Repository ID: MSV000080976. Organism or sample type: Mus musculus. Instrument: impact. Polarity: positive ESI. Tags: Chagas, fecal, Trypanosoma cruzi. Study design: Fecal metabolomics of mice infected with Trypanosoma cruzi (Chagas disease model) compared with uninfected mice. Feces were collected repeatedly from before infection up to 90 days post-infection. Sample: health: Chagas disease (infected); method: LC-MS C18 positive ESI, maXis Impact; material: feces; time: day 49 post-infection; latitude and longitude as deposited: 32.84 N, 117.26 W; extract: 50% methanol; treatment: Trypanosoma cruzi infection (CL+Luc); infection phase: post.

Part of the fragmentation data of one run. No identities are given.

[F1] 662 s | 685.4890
mz = 683.4663, 683.1379, 682.8040, 682.7081, 682.4674, 682.2067, 682.1321, 680.4640, 679.4631, 667.7968, 667.4585, 621.4188, 563.3773, 505.3370, 496.3336, 467.8155, 467.3120, 447.2953, 438.7928, 438.2937, 409.7729, 409.2716, 389.2531, 380.2473, 351.2306, 233.1788, 175.1377, 117.0970
Relative intensity = 12, 22, 52, 13, 100, 24, 46, 12, 32, 18, 27, 30, 26, 26, 22, 12, 21, 33, 12, 26, 11, 23, 27, 19, 11, 12, 19, 18

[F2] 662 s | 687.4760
mz = 687.4758, 680.4671, 679.4619, 668.1312, 667.7941, 667.4601, 621.4205, 563.3788, 554.3760, 525.8597, 525.3536, 505.3377, 496.8363, 496.3321, 467.8146, 467.3125, 447.2952, 438.7936, 438.2925, 409.7710, 409.2702, 389.2543, 380.2489, 351.2307, 313.2022, 186.1289, 175.1370, 117.0957
Relative intensity = 100, 7, 15, 10, 14, 17, 13, 13, 6, 6, 10, 13, 6, 13, 8, 16, 17, 8, 15, 6, 12, 13, 12, 8, 7, 5, 8, 9

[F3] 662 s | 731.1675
mz = 731.1676, 729.4890, 727.9780, 695.4598, 679.4628, 621.4181, 563.3806, 533.8597, 521.3318, 505.3388, 504.8369, 504.3295, 496.3373, 475.3087, 467.3120, 447.2970, 446.2926, 438.2921, 417.2668, 409.2713, 395.2553, 389.2535, 380.2525, 233.1776, 186.1291, 175.1373, 117.0964, 99.0849
Relative intensity = 100, 9, 4, 4, 7, 5, 5, 4, 4, 8, 4, 5, 5, 5, 6, 8, 5, 7, 5, 4, 4, 6, 5, 5, 4, 5, 8, 4

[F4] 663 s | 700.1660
mz = 696.9671, 696.7155, 679.4649, 665.4480, 621.4226, 607.4077, 563.3795, 549.3647, 518.3490, 505.3387, 496.3339, 491.3212, 489.3255, 467.3146, 460.3041, 447.2954, 438.7926, 438.2928, 433.2827, 431.2833, 409.2720, 402.2625, 389.2538, 375.2382, 175.1380, 157.1268, 117.0964, 99.0860
Relative intensity = 49, 57, 94, 66, 79, 62, 74, 67, 52, 88, 58, 67, 70, 55, 63, 99, 43, 64, 70, 91, 58, 51, 77, 49, 71, 42, 100, 48

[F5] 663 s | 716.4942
mz = 716.4932, 714.4894, 714.2350, 709.4730, 679.4664, 651.4319, 621.4208, 593.3890, 563.3795, 535.3459, 511.3408, 505.3372, 496.3312, 482.3199, 477.3052, 467.3122, 453.2973, 447.2945, 438.2920, 433.2800, 424.2742, 419.2655, 409.2730, 395.2567, 389.2560, 380.2489, 175.1373, 117.0960
Relative intensity = 100, 4, 3, 4, 4, 4, 5, 3, 4, 3, 3, 3, 3, 5, 4, 3, 4, 4, 4, 3, 4, 3, 4, 3, 4, 3, 4, 5

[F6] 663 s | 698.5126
mz = 696.9662, 696.7169, 679.4642, 665.4491, 621.4226, 607.4066, 563.3809, 549.3617, 547.3677, 518.3478, 505.3377, 496.3335, 491.3212, 489.3232, 467.3128, 460.3050, 447.2952, 438.2942, 433.2803, 431.2845, 409.2724, 402.2645, 389.2545, 380.2501, 375.2390, 373.2436, 175.1373, 117.0962
Relative intensity = 54, 78, 68, 70, 64, 58, 62, 50, 47, 51, 81, 49, 60, 69, 74, 100, 86, 74, 76, 75, 68, 63, 70, 64, 53, 49, 66, 84

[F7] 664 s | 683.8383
mz = 682.2058, 682.1359, 681.9601, 681.4717, 680.4678, 679.4636, 621.4210, 563.3806, 554.3776, 525.3552, 505.3388, 496.8387, 496.3337, 467.8175, 467.3144, 447.2970, 438.7936, 438.2927, 409.7721, 409.2703, 389.2556, 380.2502, 371.2452, 351.2300, 313.2040, 233.1784, 175.1388, 117.0961
Relative intensity = 58, 74, 34, 30, 42, 99, 77, 70, 34, 53, 86, 37, 75, 32, 83, 100, 35, 100, 36, 87, 80, 66, 32, 28, 36, 31, 55, 60

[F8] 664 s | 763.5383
mz = 760.5176, 760.1884, 759.8466, 739.4856, 737.5058, 681.4430, 679.4620, 623.4003, 584.3883, 563.3849, 555.3699, 526.3444, 505.3384, 497.3260, 496.3338, 468.3028, 467.3169, 447.2956, 439.2825, 419.2652, 409.2695, 389.2561, 233.1802, 175.1375, 157.1273, 117.0963, 115.0817, 99.0850
Relative intensity = 66, 56, 41, 41, 54, 42, 56, 37, 36, 37, 46, 44, 53, 49, 46, 45, 36, 60, 61, 38, 41, 49, 48, 100, 54, 98, 39, 53

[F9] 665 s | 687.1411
mz = 687.1416, 680.4664, 679.4631, 622.4228, 621.4211, 563.3791, 554.3748, 525.3533, 505.3382, 496.8385, 496.3340, 467.8143, 467.3127, 447.2951, 438.7951, 438.2916, 409.7711, 409.2708, 389.2547, 380.7520, 380.2490, 371.2449, 351.2285, 313.2026, 186.1293, 175.1378, 117.0961, 99.0856
Relative intensity = 100, 4, 11, 3, 9, 8, 3, 5, 9, 4, 8, 5, 9, 10, 5, 10, 4, 9, 9, 3, 6, 3, 4, 3, 3, 4, 7, 3

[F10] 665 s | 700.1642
mz = 696.9655, 696.7167, 679.4623, 665.4466, 621.4215, 607.4062, 563.3774, 549.3645, 547.3666, 518.3463, 505.3380, 496.3326, 491.3223, 489.3240, 467.3132, 460.3044, 447.2957, 438.2913, 433.2804, 431.2836, 409.2713, 402.2629, 389.2538, 380.2489, 375.2384, 373.2429, 175.1374, 117.0956
Relative intensity = 76, 75, 100, 66, 68, 68, 67, 61, 44, 45, 77, 49, 63, 70, 52, 68, 92, 73, 73, 65, 52, 77, 68, 47, 51, 52, 75, 87

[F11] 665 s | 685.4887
mz = 682.4615, 680.4640, 679.4628, 622.4249, 621.4213, 563.3787, 554.3737, 525.3531, 505.3369, 496.3339, 467.8161, 467.3111, 448.3017, 447.2952, 438.7918, 438.2915, 409.7729, 409.2697, 389.2533, 380.2490, 371.2456, 351.2265, 313.2020, 233.1798, 186.1295, 175.1381, 157.1274, 117.0965
Relative intensity = 49, 37, 99, 29, 80, 76, 31, 39, 94, 57, 34, 55, 24, 100, 31, 77, 29, 62, 70, 42, 28, 27, 30, 29, 37, 49, 29, 55

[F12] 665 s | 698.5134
mz = 696.9670, 696.7137, 696.4668, 679.4609, 665.4479, 621.4204, 607.4051, 563.3788, 549.3637, 518.3472, 505.3377, 496.3332, 491.3215, 489.3240, 467.3112, 460.3035, 447.2968, 438.2909, 433.2816, 431.2827, 409.2718, 402.2624, 389.2556, 380.2507, 375.2397, 175.1383, 117.0960, 99.0864
Relative intensity = 87, 100, 65, 82, 67, 80, 46, 67, 49, 54, 74, 66, 54, 76, 66, 72, 100, 71, 69, 84, 62, 70, 77, 60, 53, 67, 77, 46

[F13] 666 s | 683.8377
mz = 682.2073, 682.1342, 681.4670, 680.4684, 679.4636, 622.4252, 621.4207, 563.3801, 554.3774, 525.3548, 505.3358, 496.3335, 467.8159, 467.3133, 447.2949, 438.7945, 438.2917, 409.7730, 409.2712, 389.2553, 380.2498, 371.2436, 351.2285, 313.2023, 233.1788, 186.1295, 175.1377, 117.0962
Relative intensity = 29, 28, 27, 36, 92, 28, 87, 73, 38, 48, 81, 70, 38, 88, 100, 37, 85, 30, 79, 81, 59, 29, 30, 28, 28, 31, 46, 44

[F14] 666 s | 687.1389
mz = 687.1392, 680.4643, 679.4610, 622.4216, 621.4191, 563.3764, 554.3741, 525.8549, 525.3527, 505.3349, 496.8341, 496.3325, 467.8139, 467.3109, 448.2985, 447.2949, 438.7932, 438.2904, 409.7706, 409.2698, 389.2537, 380.2486, 371.2429, 351.2284, 313.2013, 186.1280, 175.1370, 117.0958
Relative intensity = 100, 4, 10, 3, 9, 8, 3, 3, 5, 8, 3, 7, 5, 10, 3, 10, 5, 10, 4, 9, 8, 6, 3, 4, 3, 3, 4, 6

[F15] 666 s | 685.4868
mz = 680.4671, 679.4616, 622.4236, 621.4194, 563.3774, 554.3745, 525.8540, 525.3546, 505.3354, 496.8320, 496.3307, 467.8130, 467.3100, 447.2946, 438.7919, 438.2901, 409.7704, 409.2689, 389.2524, 380.2474, 351.2279, 331.2114, 313.2007, 233.1778, 186.1282, 175.1369, 157.1085, 117.0958
Relative intensity = 39, 100, 30, 89, 75, 31, 26, 45, 88, 30, 56, 32, 65, 98, 43, 77, 33, 65, 82, 44, 29, 26, 40, 30, 33, 48, 25, 59

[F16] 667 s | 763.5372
mz = 760.1791, 739.4803, 737.5013, 679.4575, 623.3988, 621.4159, 584.3870, 563.3760, 555.3641, 526.3433, 507.3168, 505.3356, 497.3201, 468.3011, 467.3114, 447.2960, 439.2818, 438.2922, 410.2571, 409.2695, 389.2534, 380.2478, 233.1802, 175.1367, 157.1276, 117.0957, 115.0802, 99.0859
Relative intensity = 43, 44, 57, 50, 38, 64, 51, 38, 37, 48, 38, 55, 53, 66, 47, 58, 49, 66, 40, 42, 40, 39, 50, 87, 56, 100, 47, 55

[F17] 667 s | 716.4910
mz = 716.4898, 714.7329, 714.4855, 714.2358, 713.9866, 709.4689, 679.4627, 651.4385, 621.4177, 563.3767, 505.3374, 491.3210, 489.3241, 482.3173, 467.3108, 460.3056, 453.2938, 447.2953, 438.2859, 431.2841, 424.2737, 419.2634, 409.2675, 402.2606, 389.2517, 380.2477, 175.1372, 117.0955
Relative intensity = 100, 7, 8, 10, 7, 3, 4, 3, 5, 4, 4, 4, 4, 6, 5, 4, 7, 6, 4, 4, 5, 4, 4, 4, 6, 4, 5, 6

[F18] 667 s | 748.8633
mz = 745.8376, 745.5059, 737.5008, 701.4751, 695.4556, 679.4585, 637.4158, 621.4200, 563.3782, 533.3455, 505.3337, 504.3295, 496.3318, 475.3095, 467.3099, 463.2881, 447.2937, 446.2867, 438.2904, 417.2654, 409.2667, 389.2515, 388.2470, 233.1785, 186.1282, 175.1377, 157.1267, 117.0958
Relative intensity = 60, 69, 61, 40, 38, 53, 40, 59, 44, 43, 63, 58, 44, 47, 46, 42, 84, 52, 61, 37, 52, 44, 44, 41, 50, 69, 53, 100

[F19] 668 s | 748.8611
mz = 745.8446, 737.5012, 695.4550, 679.4630, 637.4161, 621.4201, 563.3774, 562.3699, 533.3467, 505.3370, 504.3276, 475.3063, 467.3127, 463.2906, 447.2927, 446.2865, 438.2897, 409.2696, 405.2472, 389.2499, 388.2444, 380.2473, 233.1783, 175.1366, 157.1261, 117.0958, 115.0799, 99.0847
Relative intensity = 41, 55, 44, 68, 49, 62, 52, 39, 43, 63, 58, 50, 46, 39, 74, 47, 47, 48, 42, 46, 44, 39, 45, 53, 55, 100, 53, 54

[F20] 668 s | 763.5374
mz = 760.5179, 739.4852, 737.4999, 681.4402, 679.4626, 623.3995, 621.4225, 563.3776, 555.3635, 526.3429, 505.3368, 497.3204, 496.3293, 468.3004, 467.3131, 447.2966, 439.2823, 438.2897, 410.2594, 409.2701, 391.2302, 389.2525, 233.1774, 175.1378, 157.1266, 117.0958, 115.0796, 99.0862
Relative intensity = 51, 61, 59, 51, 79, 42, 56, 61, 54, 77, 55, 49, 43, 54, 64, 87, 75, 55, 64, 47, 42, 55, 56, 84, 48, 100, 47, 54

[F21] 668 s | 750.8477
mz = 750.8483, 737.5049, 695.4556, 679.4625, 621.4203, 563.3786, 562.3727, 533.8522, 533.3523, 505.3361, 504.3296, 496.3295, 475.3069, 467.3116, 447.2927, 446.2867, 438.2887, 417.2668, 409.2689, 405.2487, 389.2513, 388.2473, 380.2484, 233.1787, 175.1368, 157.1262, 117.0958, 99.0857
Relative intensity = 100, 7, 4, 7, 5, 6, 5, 4, 7, 5, 9, 5, 6, 6, 7, 7, 5, 6, 5, 4, 5, 4, 4, 4, 5, 4, 6, 4

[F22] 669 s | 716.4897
mz = 716.4907, 714.7289, 714.4871, 714.2388, 713.9860, 696.7128, 679.4586, 665.4467, 621.4188, 563.3806, 549.3635, 525.3510, 505.3363, 482.3193, 467.3143, 460.2994, 447.2932, 438.2904, 431.2815, 395.2526, 389.2538, 380.2475, 373.2420, 351.2271, 233.1772, 175.1366, 117.0960, 99.0851
Relative intensity = 100, 9, 20, 14, 13, 6, 10, 7, 7, 6, 6, 8, 6, 6, 6, 6, 8, 11, 6, 6, 10, 7, 8, 6, 6, 7, 10, 6

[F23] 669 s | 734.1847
mz = 731.8373, 731.5004, 731.1661, 730.8290, 709.4708, 687.4750, 687.1420, 686.8057, 679.4639, 651.4308, 621.4214, 563.3774, 511.3348, 505.3348, 482.3169, 477.3079, 467.3093, 447.2986, 438.2909, 424.2776, 419.2613, 409.2704, 395.2550, 389.2508, 175.1369, 157.1254, 117.0965, 99.0862
Relative intensity = 46, 71, 74, 69, 50, 53, 64, 56, 64, 47, 60, 43, 46, 56, 48, 44, 51, 64, 54, 48, 44, 53, 48, 42, 81, 47, 100, 43

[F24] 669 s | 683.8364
mz = 681.4664, 680.4667, 679.4620, 621.4218, 564.3823, 563.3798, 554.3752, 525.8558, 525.3541, 505.3366, 496.8357, 496.3336, 467.8123, 467.3112, 447.2956, 438.7946, 438.2921, 409.7716, 409.2705, 389.2540, 380.2498, 371.2444, 351.2276, 331.2130, 313.2024, 233.1794, 175.1375, 117.0963
Relative intensity = 25, 42, 100, 84, 25, 72, 35, 26, 43, 79, 30, 63, 42, 77, 96, 40, 81, 34, 75, 78, 54, 26, 30, 24, 26, 29, 43, 58

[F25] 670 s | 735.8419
mz = 735.8401, 709.4724, 687.1407, 679.4623, 651.4274, 621.4195, 563.3777, 540.3602, 511.8411, 511.3366, 505.3370, 482.8189, 482.3164, 477.3072, 467.3119, 453.2956, 447.2944, 438.7926, 438.2896, 424.2773, 419.2642, 409.2682, 395.2570, 389.2538, 361.2242, 175.1373, 157.1268, 117.0960
Relative intensity = 100, 4, 4, 6, 4, 5, 4, 4, 4, 5, 4, 4, 6, 5, 6, 6, 6, 4, 5, 6, 5, 4, 3, 5, 4, 5, 5, 6

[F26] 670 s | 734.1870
mz = 731.1671, 709.4716, 687.1385, 686.8067, 679.4651, 651.4265, 621.4189, 563.3787, 540.3624, 535.3475, 511.3354, 505.3386, 482.3192, 477.3081, 467.3099, 453.2943, 447.2944, 438.2922, 424.2761, 419.2665, 409.2693, 395.2532, 389.2527, 233.1796, 186.1285, 175.1375, 157.1273, 117.0967
Relative intensity = 60, 75, 81, 59, 85, 51, 56, 62, 63, 48, 58, 72, 69, 51, 61, 66, 63, 52, 62, 63, 51, 60, 70, 58, 54, 92, 53, 100

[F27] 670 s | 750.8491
mz = 750.8503, 737.5058, 695.4609, 679.4625, 637.4175, 621.4212, 563.3781, 562.3710, 533.3486, 525.3563, 505.3375, 504.3286, 496.3336, 475.8124, 475.3101, 467.3104, 463.2908, 447.2936, 446.2865, 438.2903, 417.2678, 409.2709, 405.2493, 389.2539, 388.2474, 175.1377, 157.1259, 117.0956
Relative intensity = 100, 7, 4, 5, 4, 4, 5, 4, 5, 4, 5, 7, 4, 4, 6, 6, 4, 6, 7, 6, 5, 5, 4, 5, 5, 5, 4, 7

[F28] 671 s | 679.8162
mz = 677.4133, 622.4230, 621.4216, 563.3797, 554.3734, 525.3579, 505.3377, 496.8336, 496.3360, 467.3121, 448.3003, 447.2952, 438.2906, 409.2704, 389.2546, 380.2495, 371.2432, 351.2268, 331.2133, 313.2047, 233.1792, 186.1290, 175.1377, 157.1269, 157.1092, 117.0964, 115.0811, 99.0864
Relative intensity = 23, 27, 70, 75, 22, 36, 92, 21, 54, 59, 24, 100, 64, 47, 75, 47, 26, 24, 24, 27, 35, 33, 52, 34, 25, 85, 26, 23

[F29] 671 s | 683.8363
mz = 680.4666, 679.4629, 622.4241, 621.4210, 563.3784, 554.3746, 525.8551, 525.3539, 505.3366, 496.8349, 496.3333, 467.8133, 467.3116, 448.2996, 447.2957, 438.7934, 438.2911, 409.7730, 409.2711, 389.2542, 380.2497, 371.2432, 351.2289, 331.2126, 313.2025, 233.1791, 175.1373, 117.0961
Relative intensity = 36, 99, 28, 81, 77, 39, 28, 47, 83, 34, 69, 40, 86, 23, 100, 37, 79, 34, 75, 81, 54, 26, 29, 24, 29, 24, 35, 54

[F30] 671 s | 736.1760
mz = 736.1747, 709.4742, 687.1410, 686.8073, 679.4622, 651.4336, 621.4189, 563.3788, 540.3591, 511.8407, 511.3407, 505.3384, 482.3181, 477.3062, 467.3132, 453.7998, 453.2959, 447.2943, 438.2927, 424.2766, 419.2649, 409.2706, 395.2547, 389.2559, 380.2491, 186.1293, 175.1371, 117.0963
Relative intensity = 100, 6, 5, 5, 6, 4, 6, 6, 5, 4, 6, 5, 6, 4, 5, 4, 8, 7, 8, 9, 5, 9, 6, 5, 6, 4, 6, 9

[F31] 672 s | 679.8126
mz = 677.4567, 622.4254, 621.4213, 564.3839, 563.3805, 554.3766, 525.3536, 506.3399, 505.3372, 496.3315, 467.3143, 447.2955, 438.7954, 438.2923, 409.2711, 389.2545, 380.2491, 371.2431, 351.2284, 331.2131, 313.2024, 233.1781, 186.1287, 175.1379, 157.1279, 117.0967, 115.0813, 99.0855
Relative intensity = 21, 20, 79, 20, 71, 20, 34, 25, 82, 39, 54, 100, 21, 68, 54, 79, 39, 25, 21, 20, 31, 36, 35, 64, 25, 75, 29, 25

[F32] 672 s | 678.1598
mz = 675.4537, 675.2044, 674.9540, 674.7032, 674.4539, 621.4209, 563.3781, 554.3720, 525.3530, 505.3364, 496.8362, 496.3324, 467.8157, 467.3103, 447.2965, 438.2925, 409.7737, 409.2719, 389.2541, 380.2489, 371.2448, 351.2268, 313.2029, 233.1777, 175.1375, 157.1258, 117.0957, 115.0802
Relative intensity = 42, 64, 83, 100, 20, 29, 32, 18, 26, 35, 23, 36, 18, 37, 56, 34, 17, 42, 51, 29, 19, 18, 17, 26, 37, 16, 51, 19

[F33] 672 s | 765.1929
mz = 765.1918, 739.4843, 737.5073, 681.4521, 679.4649, 621.4185, 584.3878, 565.3651, 555.3653, 526.8475, 526.3439, 525.3524, 505.3380, 497.3241, 496.3337, 468.3079, 447.2943, 439.2828, 438.2903, 410.2583, 409.2680, 391.2344, 389.2549, 380.2504, 175.1374, 117.0962, 115.0792, 99.0850
Relative intensity = 100, 4, 5, 4, 5, 4, 4, 4, 4, 4, 4, 4, 5, 5, 5, 6, 5, 6, 5, 4, 5, 4, 5, 5, 5, 8, 5, 4

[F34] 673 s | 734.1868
mz = 709.4733, 687.1401, 679.4631, 651.4304, 621.4194, 593.3851, 563.3788, 540.3580, 511.3368, 505.3358, 496.3332, 482.3163, 477.3060, 467.3125, 453.2926, 447.2963, 438.2902, 424.2755, 419.2641, 409.2686, 389.2517, 380.2488, 361.2243, 233.1795, 186.1289, 175.1379, 117.0959, 99.0863
Relative intensity = 73, 73, 73, 60, 69, 62, 76, 57, 60, 71, 69, 68, 61, 85, 73, 84, 79, 82, 71, 75, 56, 52, 55, 51, 53, 94, 100, 55

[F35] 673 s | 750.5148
mz = 750.5141, 737.5037, 695.4596, 679.4619, 637.4141, 621.4214, 563.3769, 562.3720, 533.8519, 533.3519, 525.3524, 505.3372, 504.8322, 504.3298, 475.3085, 467.3109, 447.2928, 446.2885, 438.2921, 417.2675, 409.2702, 389.2520, 388.2480, 380.2491, 347.2094, 233.1796, 175.1370, 117.0960
Relative intensity = 100, 6, 3, 5, 3, 5, 5, 3, 3, 4, 3, 5, 3, 4, 4, 4, 6, 4, 4, 5, 3, 5, 3, 4, 3, 3, 4, 6

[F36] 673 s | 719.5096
mz = 717.4874, 717.1630, 716.8231, 716.4879, 716.1570, 701.8176, 701.4803, 679.4598, 665.4441, 621.4204, 607.4042, 563.3783, 518.3477, 505.3387, 496.3310, 491.3213, 489.3257, 467.3108, 460.8059, 460.3041, 447.2949, 433.2787, 431.2832, 402.2629, 389.2542, 175.1377, 157.1248, 117.0967
Relative intensity = 39, 40, 68, 100, 78, 52, 50, 37, 32, 39, 40, 35, 32, 43, 35, 31, 43, 41, 32, 36, 51, 45, 37, 36, 39, 43, 31, 56

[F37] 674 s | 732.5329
mz = 709.4745, 706.4828, 679.4663, 651.4301, 621.4167, 593.3906, 563.3781, 540.3579, 535.3479, 525.3545, 511.3389, 505.3367, 496.3345, 482.3193, 467.3129, 453.2961, 447.2969, 438.2917, 424.2750, 419.2646, 409.2699, 395.2555, 389.2538, 380.2484, 233.1778, 186.1273, 175.1379, 117.0962
Relative intensity = 93, 51, 76, 54, 57, 50, 77, 70, 56, 51, 73, 59, 60, 100, 79, 92, 88, 80, 98, 50, 88, 54, 64, 56, 53, 54, 67, 95

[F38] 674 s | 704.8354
mz = 703.2289, 703.1511, 702.9759, 702.8210, 702.4875, 702.1500, 701.8165, 701.4811, 687.8102, 687.4750, 687.1401, 686.8034, 685.4565, 679.4609, 621.4209, 563.3776, 525.3541, 505.3347, 496.3311, 467.3127, 447.2964, 438.2894, 409.2716, 389.2533, 380.2496, 351.2294, 175.1370, 117.0959
Relative intensity = 10, 5, 5, 13, 29, 63, 100, 68, 3, 12, 24, 25, 3, 6, 4, 6, 4, 6, 4, 7, 8, 5, 5, 6, 3, 4, 4, 4

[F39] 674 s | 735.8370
mz = 735.8377, 709.4731, 679.4599, 651.4318, 621.4199, 563.3779, 540.8566, 540.3595, 535.3467, 525.3541, 511.3385, 505.3352, 496.3313, 482.3149, 477.3048, 467.3106, 453.2943, 447.2936, 438.2898, 424.2742, 419.2621, 409.2704, 395.2539, 389.2518, 366.2327, 175.1364, 157.1262, 117.0962
Relative intensity = 100, 3, 5, 3, 4, 3, 3, 3, 3, 3, 5, 5, 4, 5, 3, 5, 5, 5, 4, 5, 4, 4, 4, 4, 3, 4, 3, 5

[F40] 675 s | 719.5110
mz = 716.8248, 716.4914, 716.1552, 679.4594, 665.4475, 621.4156, 607.4041, 563.3777, 549.3662, 547.3635, 525.3500, 505.3349, 496.3321, 491.3220, 489.3237, 467.3104, 460.2998, 447.2911, 438.2880, 433.2768, 431.2817, 409.2696, 402.2592, 389.2538, 380.2480, 175.1379, 157.1251, 117.0953
Relative intensity = 54, 74, 46, 100, 57, 55, 46, 90, 48, 42, 48, 79, 47, 52, 57, 78, 51, 64, 78, 76, 73, 58, 44, 51, 56, 72, 51, 100

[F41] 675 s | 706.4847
mz = 706.4865, 703.7198, 703.4786, 703.2252, 687.8076, 687.4725, 687.1382, 686.8050, 679.4588, 621.4176, 563.3787, 554.3722, 525.3506, 505.3362, 496.8329, 496.3304, 467.8108, 467.3119, 447.2937, 438.7922, 438.2909, 409.2707, 389.2527, 380.2484, 371.2421, 186.1281, 175.1370, 117.0960
Relative intensity = 100, 5, 11, 7, 9, 21, 38, 37, 10, 9, 7, 5, 7, 9, 5, 9, 6, 12, 10, 5, 13, 10, 8, 6, 5, 7, 5, 5

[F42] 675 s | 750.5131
mz = 750.5123, 737.5023, 695.4542, 679.4587, 621.4197, 563.3745, 562.3735, 533.3532, 505.3336, 504.3294, 496.3287, 475.8091, 475.3081, 467.3093, 447.2974, 446.2853, 438.2882, 417.2661, 409.7745, 409.2697, 405.2470, 389.2513, 388.2466, 380.2465, 186.1295, 175.1372, 157.1258, 117.0951
Relative intensity = 100, 5, 3, 5, 4, 3, 3, 4, 5, 5, 4, 3, 4, 4, 5, 5, 5, 5, 3, 4, 3, 5, 4, 3, 3, 5, 4, 5

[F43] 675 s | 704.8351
mz = 703.2268, 702.9786, 702.8168, 702.4838, 702.1487, 701.8145, 701.4792, 687.4715, 687.1398, 686.8042, 685.7060, 679.4587, 621.4185, 563.3772, 525.3524, 505.3367, 496.8304, 496.3312, 467.8122, 467.3098, 447.2932, 438.2912, 409.2708, 389.2537, 380.2494, 175.1380, 117.0953, 99.0859
Relative intensity = 16, 10, 9, 30, 66, 100, 70, 21, 31, 37, 8, 14, 13, 11, 9, 14, 8, 12, 9, 14, 17, 15, 12, 12, 8, 8, 15, 7

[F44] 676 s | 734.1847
mz = 709.4713, 679.4595, 651.4292, 621.4167, 593.3850, 563.3745, 540.3552, 535.3446, 511.3374, 505.3377, 496.3303, 482.3156, 477.3038, 467.3108, 453.2918, 447.2930, 438.2878, 424.2743, 419.2627, 409.2683, 395.2514, 389.2512, 361.2181, 233.1769, 175.1364, 157.1257, 117.0954, 99.0853
Relative intensity = 59, 68, 43, 58, 52, 43, 44, 43, 58, 53, 42, 64, 50, 44, 53, 81, 50, 56, 54, 54, 46, 44, 38, 43, 57, 43, 100, 41

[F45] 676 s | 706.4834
mz = 706.4840, 703.4775, 703.2264, 687.8033, 687.4722, 687.1374, 686.8029, 680.4589, 679.4605, 621.4178, 563.3759, 554.3724, 525.3511, 505.3365, 496.8324, 496.3319, 467.8115, 467.3084, 447.2942, 438.7912, 438.2892, 409.2687, 389.2525, 380.2477, 351.2274, 175.1364, 157.1074, 117.0957
Relative intensity = 100, 5, 7, 5, 13, 22, 17, 5, 9, 10, 8, 5, 6, 8, 5, 9, 5, 9, 10, 4, 11, 10, 9, 7, 4, 5, 4, 7

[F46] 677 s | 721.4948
mz = 721.4939, 679.4571, 665.4456, 621.4180, 563.3781, 549.3622, 547.8647, 547.3608, 525.3519, 518.3456, 505.3354, 496.3308, 491.3188, 489.8264, 489.3232, 467.3105, 460.3026, 447.2928, 438.7914, 438.2872, 433.2782, 431.2820, 409.2681, 402.2629, 389.2509, 380.2496, 375.2349, 117.0958
Relative intensity = 100, 6, 7, 6, 5, 5, 4, 5, 5, 6, 8, 6, 5, 5, 7, 7, 8, 7, 4, 8, 6, 7, 8, 7, 5, 4, 5, 7

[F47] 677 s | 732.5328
mz = 709.4686, 706.8204, 706.4836, 706.1512, 679.4611, 651.4260, 621.4179, 563.3753, 540.3596, 535.3444, 511.3344, 505.3372, 482.8175, 482.3145, 467.3098, 453.2948, 447.2930, 438.2910, 424.2742, 419.2630, 409.2680, 395.2533, 389.2515, 380.2484, 366.2311, 175.1362, 157.1259, 117.0953
Relative intensity = 50, 70, 100, 52, 54, 46, 48, 43, 49, 38, 55, 57, 39, 54, 59, 69, 56, 56, 71, 49, 50, 48, 51, 40, 43, 55, 48, 78

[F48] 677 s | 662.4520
mz = 660.6953, 660.4379, 660.1815, 659.9373, 659.6878, 659.1985, 653.4068, 591.3939, 584.3887, 563.3688, 533.3455, 512.3187, 505.3279, 504.3321, 497.3204, 496.3336, 475.3068, 468.3053, 447.2878, 446.2887, 417.2701, 410.2614, 233.1802, 226.9516, 175.1349, 133.0909, 117.0946, 99.0856
Relative intensity = 54, 82, 75, 96, 56, 51, 58, 49, 71, 57, 54, 63, 49, 55, 61, 48, 58, 44, 67, 45, 46, 51, 49, 54, 50, 54, 100, 61

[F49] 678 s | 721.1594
mz = 721.1594, 679.4594, 665.4449, 621.4203, 607.4003, 563.3733, 549.3593, 547.3590, 518.3444, 505.3344, 496.3304, 491.3158, 489.8253, 489.3227, 467.3091, 460.2999, 447.2938, 438.2901, 433.2778, 431.2798, 409.2676, 402.2603, 389.2503, 380.2467, 375.2359, 373.2401, 175.1366, 117.0952
Relative intensity = 100, 5, 4, 4, 3, 4, 4, 4, 4, 5, 5, 4, 4, 6, 5, 5, 6, 6, 4, 5, 5, 4, 4, 4, 4, 3, 4, 7

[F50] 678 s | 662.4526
mz = 660.4439, 659.9318, 659.6956, 659.4354, 659.1946, 577.3786, 570.3661, 563.3648, 526.3432, 520.3328, 519.3304, 504.3288, 497.3302, 482.3104, 468.2981, 467.3080, 453.2904, 446.2950, 432.2701, 403.2493, 389.2450, 388.2462, 226.9545, 186.1281, 177.1178, 175.1350, 133.0908, 117.0947
Relative intensity = 53, 74, 62, 94, 82, 64, 50, 47, 49, 49, 66, 55, 50, 49, 61, 65, 52, 63, 46, 53, 49, 49, 55, 66, 66, 73, 58, 100

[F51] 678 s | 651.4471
mz = 651.4413, 649.9291, 649.4366, 649.1830, 648.9293, 648.6845, 648.4358, 591.8887, 533.3533, 519.3344, 512.3199, 504.3273, 490.3206, 483.3153, 475.3010, 468.2933, 461.3007, 454.2842, 453.2920, 446.2866, 439.2786, 417.2668, 410.2565, 388.2442, 347.2069, 175.1351, 117.0956, 90.9827
Relative intensity = 91, 48, 100, 79, 77, 47, 63, 43, 42, 42, 41, 52, 37, 44, 46, 35, 38, 35, 39, 45, 47, 44, 41, 39, 40, 67, 49, 39
